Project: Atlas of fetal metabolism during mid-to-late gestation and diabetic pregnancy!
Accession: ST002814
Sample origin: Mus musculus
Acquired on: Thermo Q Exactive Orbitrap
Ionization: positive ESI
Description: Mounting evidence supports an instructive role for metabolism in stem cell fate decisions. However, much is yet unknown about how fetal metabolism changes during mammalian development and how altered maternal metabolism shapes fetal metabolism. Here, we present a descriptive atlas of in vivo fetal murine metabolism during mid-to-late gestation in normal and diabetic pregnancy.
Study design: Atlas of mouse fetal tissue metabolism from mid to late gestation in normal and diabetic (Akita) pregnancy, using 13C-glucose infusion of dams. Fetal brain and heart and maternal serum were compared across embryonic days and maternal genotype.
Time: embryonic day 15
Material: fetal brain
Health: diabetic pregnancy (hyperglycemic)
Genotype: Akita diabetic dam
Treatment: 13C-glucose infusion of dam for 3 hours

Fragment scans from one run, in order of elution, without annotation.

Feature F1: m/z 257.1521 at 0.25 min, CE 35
194.136(3)
212.094(100)

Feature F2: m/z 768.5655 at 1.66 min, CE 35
57.070(5)
86.097(4)
184.073(38)
263.046(14)
319.108(57)
375.171(100)
431.233(3)

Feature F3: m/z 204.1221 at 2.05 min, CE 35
54.938(6)
83.050(8)
86.097(100)
95.086(7)
122.097(11)
123.081(17)
141.092(8)
151.076(12)
158.117(63)
169.087(20)
186.060(7)
187.097(11)
187.142(9)

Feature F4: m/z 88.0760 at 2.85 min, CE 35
50.731(11)
53.402(10)
60.868(12)
72.081(100)

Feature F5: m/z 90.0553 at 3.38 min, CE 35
53.537(14)
55.709(15)
57.114(12)
72.005(18)
72.081(100)
82.332(17)

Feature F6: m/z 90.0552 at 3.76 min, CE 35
59.639(11)
72.081(100)
77.259(12)
87.753(12)
90.056(27)

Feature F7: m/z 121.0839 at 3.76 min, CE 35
51.973(20)
80.050(45)
100.025(71)
107.938(22)
118.035(100)
118.105(23)

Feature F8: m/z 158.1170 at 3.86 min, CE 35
112.076(1)
158.117(100)

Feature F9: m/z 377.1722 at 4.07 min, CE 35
212.094(100)

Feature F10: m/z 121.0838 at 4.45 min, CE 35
90.985(18)
96.045(16)
100.025(84)
118.035(100)

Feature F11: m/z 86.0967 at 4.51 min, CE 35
54.015(3)
57.084(3)
69.070(23)
72.909(4)
86.097(100)

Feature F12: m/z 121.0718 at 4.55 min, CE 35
61.040(100)

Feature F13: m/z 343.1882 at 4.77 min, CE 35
212.094(100)

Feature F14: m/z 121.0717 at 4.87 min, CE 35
52.966(11)
54.047(14)
54.050(12)
61.040(21)
62.044(18)
95.061(13)
100.024(100)
118.035(95)

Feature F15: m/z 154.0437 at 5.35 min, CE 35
85.870(9)
95.061(10)
110.071(100)
116.111(10)
135.833(10)

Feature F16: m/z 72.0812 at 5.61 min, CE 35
53.039(3)
55.055(6)
56.050(4)
57.058(25)
72.081(100)

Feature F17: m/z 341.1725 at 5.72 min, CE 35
212.094(100)

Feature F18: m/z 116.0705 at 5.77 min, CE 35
70.066(100)
116.071(45)

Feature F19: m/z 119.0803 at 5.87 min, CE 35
71.069(3)
72.072(88)
73.076(100)
119.081(92)

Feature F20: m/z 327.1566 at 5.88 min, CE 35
212.094(100)

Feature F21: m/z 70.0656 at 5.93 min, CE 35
68.050(1)
70.066(100)

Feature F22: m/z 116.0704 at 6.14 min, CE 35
70.066(100)
116.071(45)

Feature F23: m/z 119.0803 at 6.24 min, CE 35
71.069(4)
72.072(91)
73.076(100)
119.081(97)

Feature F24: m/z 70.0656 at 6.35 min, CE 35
68.050(2)
70.066(100)

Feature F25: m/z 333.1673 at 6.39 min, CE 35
212.094(100)

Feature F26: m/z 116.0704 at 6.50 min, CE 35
70.066(100)
116.071(47)

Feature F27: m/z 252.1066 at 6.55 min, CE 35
85.029(43)
86.060(85)
90.055(100)
97.029(36)
102.055(27)
127.039(20)
132.065(91)
143.058(26)
168.065(19)
170.081(50)
173.080(25)
188.091(58)
216.086(80)
217.107(16)

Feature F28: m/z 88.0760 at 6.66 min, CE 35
62.693(9)
63.487(9)
64.085(8)
72.081(100)

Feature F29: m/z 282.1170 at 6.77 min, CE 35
74.061(29)
85.029(22)
97.028(11)
98.060(24)
102.055(37)
116.071(23)
120.065(100)
127.039(11)
144.065(32)
162.076(32)
198.076(11)
200.091(10)
202.071(9)
246.097(16)

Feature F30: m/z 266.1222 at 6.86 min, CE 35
85.029(33)
86.060(36)
87.044(65)
97.029(25)
98.060(39)
104.071(100)
116.070(14)
127.039(17)
128.070(55)
146.081(58)
182.081(43)
194.081(16)
230.101(64)
248.112(51)

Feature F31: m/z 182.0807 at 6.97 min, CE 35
54.065(19)
57.997(18)
87.036(46)
99.036(23)
109.965(21)
123.044(52)
129.045(28)
136.075(100)
164.082(27)
165.053(34)

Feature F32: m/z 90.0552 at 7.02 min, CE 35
70.030(6)
72.081(52)
78.087(7)
90.055(100)

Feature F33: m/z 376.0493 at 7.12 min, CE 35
126.022(100)

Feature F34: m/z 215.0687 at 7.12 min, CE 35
90.033(2)
90.055(100)
126.022(21)

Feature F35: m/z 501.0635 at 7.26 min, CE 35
126.022(100)
251.036(5)

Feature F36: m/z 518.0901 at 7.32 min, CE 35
126.022(100)
251.036(20)

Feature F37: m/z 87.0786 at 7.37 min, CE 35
55.613(71)
64.911(55)
70.029(100)
70.175(58)
85.264(70)

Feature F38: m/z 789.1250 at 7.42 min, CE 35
97.029(6)
123.055(2)
136.061(100)
232.082(15)
250.093(3)
348.069(20)
428.036(25)

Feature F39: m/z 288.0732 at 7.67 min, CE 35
85.029(14)
97.029(19)
108.011(8)
109.028(3)
126.022(100)
127.039(6)
138.022(34)
143.057(5)
168.032(62)
192.032(9)
204.032(18)
234.042(10)
252.053(25)
270.063(6)

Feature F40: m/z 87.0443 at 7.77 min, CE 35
69.034(1)
69.053(2)
70.037(32)
87.044(100)

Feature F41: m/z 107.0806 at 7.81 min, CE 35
61.048(2)
72.044(20)
89.070(28)
90.054(100)
107.081(7)

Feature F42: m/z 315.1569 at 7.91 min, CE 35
184.073(20)
212.094(100)

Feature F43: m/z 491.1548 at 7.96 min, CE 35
86.097(5)
124.999(3)
184.073(100)

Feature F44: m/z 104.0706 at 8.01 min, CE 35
69.034(18)
86.060(25)
87.044(100)
104.071(7)

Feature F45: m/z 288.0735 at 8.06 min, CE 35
85.029(15)
97.029(16)
108.011(8)
126.022(100)
127.039(6)
138.022(30)
143.058(7)
168.032(64)
184.073(9)
192.032(9)
204.032(18)
234.042(9)
252.053(25)
270.063(9)

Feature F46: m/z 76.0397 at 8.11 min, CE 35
55.794(7)
57.532(6)
58.066(10)
66.544(7)
71.392(6)
76.040(100)

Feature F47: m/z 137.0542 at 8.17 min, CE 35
68.226(16)
71.509(16)
71.767(15)
76.031(100)
87.156(15)
91.050(96)
91.287(39)
94.757(19)
120.047(23)

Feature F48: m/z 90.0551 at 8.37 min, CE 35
56.918(9)
72.081(100)
90.055(25)

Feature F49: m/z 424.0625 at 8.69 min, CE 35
142.026(100)

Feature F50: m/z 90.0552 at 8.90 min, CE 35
50.265(9)
50.789(9)
62.898(11)
68.774(12)
72.081(100)
76.737(11)
80.552(11)

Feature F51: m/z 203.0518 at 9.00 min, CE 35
104.100(2)
203.052(100)

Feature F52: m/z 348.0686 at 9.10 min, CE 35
83.901(4)
97.029(6)
136.061(100)
285.256(6)

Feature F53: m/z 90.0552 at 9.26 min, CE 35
68.006(10)
71.940(12)
72.081(100)
90.055(22)

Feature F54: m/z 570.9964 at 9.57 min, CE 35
97.029(13)
136.061(100)
178.072(29)
214.072(7)
232.082(40)
250.093(11)
298.895(10)
316.906(37)
376.906(16)
388.049(13)
433.949(8)
450.004(9)
468.015(35)
529.971(12)

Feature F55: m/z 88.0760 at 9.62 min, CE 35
62.497(12)
71.846(14)
72.081(100)
79.560(12)

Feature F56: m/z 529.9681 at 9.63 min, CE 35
97.029(27)
136.061(100)
178.072(26)
200.932(17)
214.072(7)
216.987(8)
232.082(27)
250.093(13)
280.898(12)
296.953(10)
298.896(9)
316.906(35)
388.049(11)
468.015(20)

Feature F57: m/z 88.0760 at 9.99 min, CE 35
54.730(13)
71.343(13)
72.081(100)
73.499(13)

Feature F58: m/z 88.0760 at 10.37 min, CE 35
55.666(13)
57.068(14)
63.341(15)
72.081(100)

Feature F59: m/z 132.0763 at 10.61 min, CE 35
69.977(5)
86.060(30)
86.097(41)
90.055(100)
132.077(90)

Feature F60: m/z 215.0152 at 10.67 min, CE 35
65.897(18)
91.095(22)
126.010(28)
154.975(21)
159.024(18)
215.017(100)

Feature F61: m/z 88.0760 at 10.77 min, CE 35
51.702(11)
57.670(10)
65.184(11)
72.081(100)

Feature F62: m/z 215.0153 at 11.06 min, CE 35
90.092(69)
102.111(73)
185.071(73)
215.017(100)

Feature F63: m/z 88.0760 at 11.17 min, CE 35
52.216(11)
56.343(12)
65.194(13)
66.046(13)
72.081(100)
76.435(13)

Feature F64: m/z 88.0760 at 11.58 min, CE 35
57.535(16)
72.081(100)
83.943(15)
85.887(17)

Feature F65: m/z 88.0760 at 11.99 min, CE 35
68.339(17)
72.081(100)
74.220(15)

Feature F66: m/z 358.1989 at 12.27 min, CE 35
212.094(100)

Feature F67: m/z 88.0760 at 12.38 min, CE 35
55.674(11)
66.112(15)
72.081(100)
75.920(13)

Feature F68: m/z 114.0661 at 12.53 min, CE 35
86.072(10)
114.066(100)

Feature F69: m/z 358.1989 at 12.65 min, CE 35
212.094(100)

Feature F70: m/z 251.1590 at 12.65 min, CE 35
70.066(22)
72.081(100)
84.081(6)
89.108(7)
114.091(31)
131.118(10)
144.102(5)
187.093(5)
198.112(82)
205.103(13)
215.138(19)
216.122(29)
233.150(5)
234.133(27)

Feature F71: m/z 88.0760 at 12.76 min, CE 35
52.371(12)
72.081(100)
85.899(16)

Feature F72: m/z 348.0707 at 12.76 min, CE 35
83.005(56)
107.064(77)
136.063(100)
183.938(65)
221.802(71)
238.053(96)
271.889(84)

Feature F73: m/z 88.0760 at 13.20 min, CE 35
53.075(10)
72.081(100)

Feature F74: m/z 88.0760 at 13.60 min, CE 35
50.591(10)
52.273(13)
58.422(14)
59.885(13)
66.948(14)
72.081(100)

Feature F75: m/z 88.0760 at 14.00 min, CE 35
58.432(15)
64.653(13)
68.228(13)
72.081(100)
77.684(14)

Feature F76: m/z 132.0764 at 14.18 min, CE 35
86.061(14)
86.097(27)
90.055(100)
114.055(7)
132.077(71)

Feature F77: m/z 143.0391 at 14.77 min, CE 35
97.008(15)
98.060(4)
120.024(100)

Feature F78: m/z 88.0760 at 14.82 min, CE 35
72.081(100)
73.085(21)
75.105(18)

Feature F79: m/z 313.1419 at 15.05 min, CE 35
91.054(100)
91.077(2)
149.023(44)
176.026(3)
176.107(2)
193.134(6)
221.128(2)
239.137(2)

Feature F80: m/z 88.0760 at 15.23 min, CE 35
53.175(14)
56.331(15)
57.412(14)
60.523(13)
68.293(13)
70.574(14)
72.081(100)
73.085(27)
84.065(17)

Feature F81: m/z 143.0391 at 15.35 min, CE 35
97.008(17)
98.060(4)
102.013(4)
120.023(100)
143.040(5)

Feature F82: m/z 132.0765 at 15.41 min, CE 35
86.061(37)
86.097(81)
90.055(99)
116.100(26)
132.077(100)

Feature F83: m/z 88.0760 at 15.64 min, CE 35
58.926(18)
58.970(16)
72.081(100)
73.085(25)

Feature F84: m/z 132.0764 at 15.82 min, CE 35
81.927(43)
86.061(50)
86.097(100)
90.056(80)
109.903(39)
132.077(80)

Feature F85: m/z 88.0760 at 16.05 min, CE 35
50.436(18)
53.911(18)
56.461(18)
58.563(16)
59.240(18)
60.552(17)
62.510(19)
72.081(100)
73.498(20)

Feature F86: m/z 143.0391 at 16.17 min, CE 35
97.008(19)
98.061(2)
120.023(100)
143.040(5)

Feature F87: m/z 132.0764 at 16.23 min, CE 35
86.052(54)
86.060(42)
86.097(100)
90.055(52)
132.076(52)

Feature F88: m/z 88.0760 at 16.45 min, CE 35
72.078(18)
72.081(100)
73.085(33)
77.062(20)

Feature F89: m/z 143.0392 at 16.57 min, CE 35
78.997(2)
97.008(14)
97.102(2)
98.061(3)
102.013(3)
120.024(100)
143.040(5)

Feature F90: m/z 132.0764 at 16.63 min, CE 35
86.097(100)
90.055(31)
116.892(26)
132.077(31)

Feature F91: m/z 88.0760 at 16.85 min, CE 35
50.269(14)
69.251(14)
72.033(17)
72.081(100)
73.085(24)
78.666(15)
